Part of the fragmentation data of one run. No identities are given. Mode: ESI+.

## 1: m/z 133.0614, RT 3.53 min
106.069;58%
112.997;66%
113.967;100%
131.060;45%

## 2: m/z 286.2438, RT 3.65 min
99.083;77%
127.946;63%
140.111;63%
145.123;55%
181.977;90%
191.885;100%
192.989;18%
219.072;52%
244.243;52%
284.302;56%

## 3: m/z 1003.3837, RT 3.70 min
135.011;24%
289.019;20%
498.925;19%
539.861;14%
554.978;15%
568.718;12%
570.770;13%
585.151;14%
680.705;19%
692.918;16%
711.878;18%
734.659;20%
841.511;18%
847.803;17%
868.116;19%
868.533;14%
874.737;14%
877.476;14%
916.499;15%
937.651;12%
943.993;100%
944.231;15%
944.968;35%
949.424;16%
949.712;14%
959.167;14%
962.523;14%
1000.929;13%

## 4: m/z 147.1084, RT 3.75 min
104.011;74%
110.975;70%
111.111;100%
121.970;55%
122.029;52%
124.026;67%
127.094;62%
128.052;68%
129.115;85%
130.010;61%
130.971;50%
131.968;45%
132.069;41%
133.962;76%
138.123;83%
145.046;50%

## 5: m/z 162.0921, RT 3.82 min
96.902;11%
122.976;79%
131.060;66%
141.959;45%
144.001;70%
144.125;66%
145.934;74%
146.088;100%
160.034;83%
160.142;62%

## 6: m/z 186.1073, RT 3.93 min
100.939;29%
103.061;39%
110.977;21%
113.967;40%
116.989;29%
127.099;41%
140.946;34%
144.001;41%
145.107;100%
152.003;35%
163.114;88%
164.128;41%
167.982;31%

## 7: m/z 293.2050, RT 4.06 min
88.032;9%
96.024;9%
102.090;7%
124.122;11%
140.112;10%
142.125;10%
158.129;9%
160.134;100%
161.138;8%
162.137;11%
173.101;6%
180.033;3%
211.081;7%
211.987;8%
212.010;9%
217.176;6%
229.923;7%
231.953;8%
234.152;8%
235.129;7%
249.015;7%
250.792;7%
273.216;7%
274.223;6%
275.130;6%
291.161;2%
293.205;9%

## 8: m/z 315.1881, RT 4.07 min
135.003;61%
149.061;69%
150.975;74%
177.808;100%
179.145;43%
182.101;64%
187.100;67%
195.210;66%
204.026;54%
254.030;69%
272.213;21%
272.939;52%
273.044;46%
279.012;54%
281.247;49%
295.188;64%
299.198;39%
301.129;18%
313.178;48%
313.238;51%
313.277;77%
313.305;71%

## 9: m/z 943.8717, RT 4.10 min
283.149;95%
439.037;76%
473.093;69%
529.993;100%
607.837;52%
619.005;93%
628.937;50%
634.679;45%
678.961;55%
682.939;62%
686.777;59%
701.863;59%
725.953;48%
746.307;78%
772.348;60%
816.434;47%
862.111;62%
875.862;83%
881.648;62%
881.938;60%
885.108;59%
887.081;64%
888.801;90%
911.356;64%
911.776;48%
927.521;50%
941.011;59%
941.909;67%

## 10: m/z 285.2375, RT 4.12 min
100.995;71%
115.990;55%
123.148;100%
143.107;75%
155.009;96%
168.146;69%
173.014;11%
173.129;85%
186.191;62%
190.946;89%
195.171;73%
201.962;78%
217.111;85%
225.219;69%
229.203;65%
240.911;73%
242.982;71%
244.993;69%
247.231;29%
265.255;96%
267.096;18%
268.004;82%
281.303;95%
282.965;62%
283.108;58%
283.259;76%

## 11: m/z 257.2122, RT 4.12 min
145.056;35%
145.118;50%
167.989;69%
187.173;69%
187.933;100%
190.059;73%
192.989;60%
197.055;73%
220.213;92%
231.883;12%
245.115;67%

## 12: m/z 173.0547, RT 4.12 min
92.903;85%
125.989;70%
129.119;100%
129.826;64%
132.009;74%
137.075;62%
155.143;59%
171.057;83%

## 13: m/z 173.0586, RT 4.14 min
104.058;64%
112.030;78%
130.972;100%

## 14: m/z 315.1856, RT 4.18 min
144.998;71%
154.984;83%
203.021;100%
211.978;77%
242.774;71%
257.004;88%
259.027;90%
259.104;81%
273.222;92%
285.908;87%
291.038;79%
296.016;27%
303.194;12%

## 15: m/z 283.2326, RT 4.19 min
111.090;100%
121.860;29%
125.099;19%
131.107;62%
140.925;93%
140.968;98%
157.122;74%
217.097;43%
239.166;67%
242.015;64%
247.235;67%
265.255;64%
265.933;31%
281.143;71%
281.170;48%
281.213;55%

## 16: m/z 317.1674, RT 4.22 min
112.011;3%
138.091;24%
158.958;16%
161.042;28%
227.003;21%
240.930;22%
249.037;14%
256.271;18%
257.014;17%
275.308;13%
275.853;7%
282.118;27%
300.963;11%
307.380;33%
315.125;22%
315.224;100%
315.326;17%

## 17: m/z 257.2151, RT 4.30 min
129.063;85%
142.974;100%
152.065;58%
154.037;55%
177.164;73%
184.066;10%
195.216;77%
196.974;57%
197.072;62%
198.017;87%
198.039;30%
198.948;67%
201.188;50%
204.849;35%
214.965;57%
215.984;75%
219.080;70%
219.971;58%
220.937;75%
233.033;45%
239.142;88%
255.040;62%
255.186;52%

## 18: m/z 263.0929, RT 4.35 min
149.018;34%
153.127;31%
174.991;41%
181.159;38%
229.086;32%
245.199;34%
247.232;35%
261.130;100%
261.161;41%

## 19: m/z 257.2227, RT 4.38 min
95.091;100%
105.071;59%
130.125;73%
149.052;68%
153.068;88%
154.816;11%
186.928;77%
193.006;71%
212.103;50%
212.924;54%
213.962;54%
223.045;59%
237.106;55%
240.032;50%
241.214;84%
243.035;68%
255.234;89%

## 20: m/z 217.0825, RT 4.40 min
92.903;36%
105.940;26%
119.088;40%
123.115;29%
137.029;49%
149.025;50%
156.950;33%
158.144;41%
169.087;35%
174.996;100%
175.017;49%
177.019;37%
184.939;25%
193.009;85%
196.237;40%
197.066;35%
201.157;50%
215.073;53%
215.119;32%
215.172;40%

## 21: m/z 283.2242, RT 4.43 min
98.124;86%
123.117;86%
135.118;100%
137.136;62%
143.114;39%
148.996;96%
157.129;71%
193.988;80%
195.057;86%
199.167;64%
223.131;70%
241.032;68%
244.004;79%
254.157;71%
254.992;86%
265.184;79%
265.254;91%
281.207;68%

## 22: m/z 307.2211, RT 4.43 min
131.003;70%
145.049;83%
167.871;72%
184.199;13%
186.939;85%
207.033;70%
249.895;100%
270.928;76%
287.273;43%
305.159;67%
305.187;54%

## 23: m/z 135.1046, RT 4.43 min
79.893;34%
106.996;32%
108.083;33%
116.109;32%
117.054;31%
125.084;25%
133.080;100%
133.111;29%

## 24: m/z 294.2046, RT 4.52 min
100.067;25%
103.116;17%
120.832;20%
142.122;37%
156.947;13%
160.137;100%
161.137;30%
175.128;25%
194.011;27%
201.039;31%
203.799;13%
206.985;22%
217.123;20%
234.932;20%
255.272;25%
263.990;29%
270.041;21%
274.226;16%
277.213;16%
279.155;25%
279.222;35%
286.912;8%
292.163;28%

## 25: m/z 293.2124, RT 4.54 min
98.063;46%
98.106;53%
102.098;50%
142.125;45%
158.009;43%
160.139;100%
161.140;62%
162.137;40%
165.986;7%
173.001;49%
193.919;13%
209.060;35%
209.958;58%
210.039;54%
213.159;49%
216.034;51%
246.069;52%
246.097;47%
247.936;53%
265.304;21%
267.008;33%
273.212;54%
274.157;50%
274.216;47%
291.232;52%

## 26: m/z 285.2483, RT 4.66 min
112.992;80%
115.977;47%
156.081;58%
167.144;91%
178.167;69%
187.170;98%
200.999;42%
215.207;64%
215.925;11%
229.155;87%
243.973;76%
244.231;100%
266.154;64%
267.936;67%
283.149;44%
283.176;76%

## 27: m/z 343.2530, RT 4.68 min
135.007;21%
150.101;4%
169.017;22%
210.007;28%
240.234;100%
241.233;31%
241.830;4%
262.994;31%
272.995;37%
273.100;27%
303.298;35%
304.825;4%
314.913;36%

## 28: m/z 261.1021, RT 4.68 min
77.906;88%
93.062;75%
102.952;58%
110.971;100%
114.962;68%
131.012;100%
132.004;71%
217.020;64%

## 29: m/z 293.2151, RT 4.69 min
76.071;26%
100.077;29%
108.084;17%
109.871;28%
114.120;9%
142.125;29%
160.136;100%
161.146;23%
163.061;12%
179.068;16%
227.936;5%
230.984;21%
251.032;18%
252.055;17%
273.015;27%
273.232;8%
275.216;21%
279.231;20%
291.184;20%
291.239;25%

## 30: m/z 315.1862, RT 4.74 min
136.968;78%
157.112;74%
165.013;80%
179.873;69%
224.846;11%
231.062;63%
256.994;57%
271.006;33%
272.009;78%
294.010;93%
313.301;22%
313.347;100%

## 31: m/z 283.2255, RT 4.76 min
91.054;71%
137.845;100%
149.001;54%
171.143;71%
173.077;75%
174.071;79%
209.186;78%
213.188;75%
215.215;60%
221.037;65%
224.134;73%
237.235;71%
240.865;70%
240.998;54%
247.250;56%
265.255;67%
281.223;62%

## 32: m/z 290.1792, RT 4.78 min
95.054;46%
120.008;38%
128.052;41%
137.071;35%
144.099;38%
155.001;40%
160.133;100%
212.976;47%
218.006;40%
269.956;34%
273.229;36%
288.292;35%

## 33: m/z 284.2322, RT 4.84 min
107.092;68%
107.106;28%
117.000;28%
155.145;39%
163.153;29%
176.786;27%
187.179;69%
191.987;54%
194.002;52%
232.829;41%
238.988;40%
242.970;42%
247.247;81%
262.962;7%
265.249;100%
266.254;44%
266.287;47%
267.275;36%
282.282;51%

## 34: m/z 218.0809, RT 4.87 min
96.890;80%
128.986;83%
143.035;56%
148.033;69%
174.005;98%
197.941;41%
199.018;100%
216.057;69%
216.139;75%

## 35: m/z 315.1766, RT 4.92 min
95.904;17%
135.007;51%
149.059;53%
159.021;27%
172.881;66%
185.156;92%
197.947;68%
209.154;54%
210.815;10%
210.870;59%
217.155;61%
230.990;58%
236.986;61%
248.046;88%
249.059;73%
256.118;27%
260.227;20%
262.085;83%
268.011;75%
273.012;49%
274.017;58%
294.751;61%
304.696;83%
313.218;100%

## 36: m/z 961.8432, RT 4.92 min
93.857;28%
185.842;20%
248.018;25%
359.039;31%
382.058;29%
446.545;23%
480.981;22%
487.023;26%
503.103;20%
566.822;19%
596.999;42%
696.165;23%
700.877;26%
756.327;19%
788.821;21%
836.732;27%
868.785;25%
870.910;21%
872.678;27%
875.685;23%
882.907;29%
912.984;27%
913.411;20%
913.778;29%
914.368;29%
916.541;33%
952.793;29%
959.958;100%

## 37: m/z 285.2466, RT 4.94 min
92.113;54%
103.078;81%
107.046;42%
117.862;87%
159.139;49%
166.120;28%
170.173;74%
173.158;78%
187.173;54%
193.117;38%
196.882;30%
206.184;32%
212.016;57%
213.910;51%
223.211;65%
229.043;43%
237.023;46%
247.060;61%
247.138;70%
247.241;43%
247.983;42%
263.011;67%
265.252;54%
283.152;100%
283.276;55%

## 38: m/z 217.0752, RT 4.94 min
126.937;80%
128.011;100%
175.002;93%
175.117;89%
189.163;80%

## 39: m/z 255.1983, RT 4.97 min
84.945;81%
117.095;78%
128.993;100%
139.110;87%
160.150;71%
186.787;89%
194.000;79%
197.047;81%
213.968;49%
238.217;49%
239.056;68%
247.141;87%
253.257;48%

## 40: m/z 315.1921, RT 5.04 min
99.984;100%
127.083;48%
129.054;11%
138.102;11%
212.042;41%
223.896;61%
237.118;55%
255.024;59%
312.010;77%
313.125;32%
313.175;21%
313.206;61%
313.270;73%

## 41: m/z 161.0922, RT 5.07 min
105.042;100%
118.067;64%
119.978;75%
127.056;84%
131.067;75%
135.955;62%
145.075;69%
146.084;84%

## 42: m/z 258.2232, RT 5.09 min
163.170;76%
175.036;100%
178.066;78%
195.995;93%
238.942;96%

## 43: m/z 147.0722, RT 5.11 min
98.085;47%
105.958;52%
110.981;52%
119.062;45%
122.025;27%
128.954;64%
129.117;61%
131.001;58%
131.970;49%
132.069;100%
132.980;45%

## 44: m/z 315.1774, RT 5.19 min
112.961;65%
120.989;73%
139.126;93%
156.825;18%
177.180;63%
205.205;68%
221.031;63%
226.009;75%
255.132;82%
300.260;47%
306.376;88%
310.076;100%
313.108;80%
313.210;63%
313.270;45%

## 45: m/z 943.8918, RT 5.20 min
135.007;82%
220.979;63%
348.983;59%
427.922;52%
524.953;63%
526.157;48%
544.978;61%
547.895;48%
553.255;68%
644.948;52%
657.012;80%
689.064;73%
728.074;63%
742.486;86%
743.826;54%
744.977;59%
768.670;59%
775.898;73%
786.426;50%
796.958;64%
819.332;100%
839.015;91%
862.101;50%
871.628;54%
872.474;66%
898.850;61%
924.833;71%
926.504;64%

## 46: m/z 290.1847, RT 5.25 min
117.981;52%
135.007;59%
141.020;56%
141.114;64%
142.124;67%
144.101;59%
160.131;56%
168.922;60%
181.956;8%
186.925;56%
189.078;15%
189.122;44%
189.919;41%
191.125;31%
192.959;58%
198.078;77%
228.023;41%
243.907;29%
247.986;16%
264.976;54%
273.221;100%
278.032;52%
280.730;50%
288.299;39%

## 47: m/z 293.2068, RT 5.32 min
115.047;22%
136.994;13%
142.122;32%
160.134;100%
161.085;6%
161.139;25%
162.145;6%
177.172;22%
196.974;13%
225.052;16%

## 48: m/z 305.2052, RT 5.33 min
121.987;92%
135.088;34%
159.026;51%
172.789;22%
188.977;94%
198.990;100%
205.131;62%
222.965;91%
244.937;66%
271.114;94%
286.288;66%

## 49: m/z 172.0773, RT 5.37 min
88.988;97%
89.054;42%
115.039;100%
130.014;83%
132.005;68%
143.999;82%
154.974;52%
158.966;70%
168.898;20%

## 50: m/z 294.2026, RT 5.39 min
86.058;37%
91.935;21%
109.103;30%
142.123;32%
144.030;22%
160.014;28%
160.139;100%
161.143;55%
179.146;27%
235.131;21%
236.020;24%
253.083;28%
253.919;31%
255.230;23%
256.733;18%
277.313;18%
286.278;4%
292.184;27%

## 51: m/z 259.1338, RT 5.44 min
131.103;71%
144.883;100%
147.071;81%
168.979;67%
173.153;46%
199.021;96%
257.090;58%
257.189;71%

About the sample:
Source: Homo sapiens
Acquired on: maXis
Run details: material: skin swab
Study: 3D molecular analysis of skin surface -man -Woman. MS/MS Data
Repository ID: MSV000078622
